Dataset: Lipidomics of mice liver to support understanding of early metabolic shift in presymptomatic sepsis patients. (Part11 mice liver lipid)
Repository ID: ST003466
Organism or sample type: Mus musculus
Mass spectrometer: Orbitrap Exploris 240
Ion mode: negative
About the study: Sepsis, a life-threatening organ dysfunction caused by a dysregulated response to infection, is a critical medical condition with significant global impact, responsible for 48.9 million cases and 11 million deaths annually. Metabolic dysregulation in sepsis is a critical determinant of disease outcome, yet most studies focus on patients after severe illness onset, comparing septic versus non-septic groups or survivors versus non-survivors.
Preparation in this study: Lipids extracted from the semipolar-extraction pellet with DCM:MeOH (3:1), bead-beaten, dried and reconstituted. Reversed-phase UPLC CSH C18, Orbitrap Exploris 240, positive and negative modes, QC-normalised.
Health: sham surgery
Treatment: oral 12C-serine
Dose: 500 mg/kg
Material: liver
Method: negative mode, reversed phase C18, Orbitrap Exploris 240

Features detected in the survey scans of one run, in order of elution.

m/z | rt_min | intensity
1143.205 | 14.28 | 1.9e5
805.104 | 14.28 | 1.4e5
970.191 | 14.30 | 1.3e5
1185.326 | 14.31 | 1.8e5
1276.217 | 14.31 | 1.7e5
1270.181 | 14.31 | 1.4e5
1272.341 | 14.31 | 1.3e5
1231.291 | 14.31 | 1.3e5
1241.238 | 14.31 | 1.3e5
1405.122 | 14.32 | 1.3e5
1308.276 | 14.34 | 3.5e5
1307.275 | 14.34 | 2.7e5
1372.170 | 14.35 | 3.0e5
1375.258 | 14.35 | 1.3e5
1347.160 | 14.36 | 3.0e5
256.955 | 14.36 | 2.0e5
806.596 | 14.37 | 6.7e5
1397.233 | 14.37 | 4.5e5
1330.211 | 14.37 | 3.8e5
1344.162 | 14.37 | 3.2e5
493.242 | 14.37 | 3.1e5
781.507 | 14.37 | 2.6e5
771.478 | 14.37 | 2.5e5
718.616 | 14.37 | 2.1e5
791.536 | 14.37 | 1.9e5
646.611 | 14.37 | 1.7e5
1385.271 | 14.37 | 1.4e5
762.577 | 14.38 | 4.9e5
1421.177 | 14.38 | 4.2e5
210.950 | 14.38 | 2.1e5
1366.180 | 14.38 | 1.6e5
491.359 | 14.38 | 1.4e5
734.591 | 14.39 | 7.4e5
1371.160 | 14.39 | 3.5e5
1314.198 | 14.39 | 1.4e5
1345.161 | 14.40 | 4.3e5
679.582 | 14.40 | 3.5e5
856.687 | 14.40 | 3.1e5
299.002 | 14.40 | 2.3e5
1305.221 | 14.40 | 2.1e5
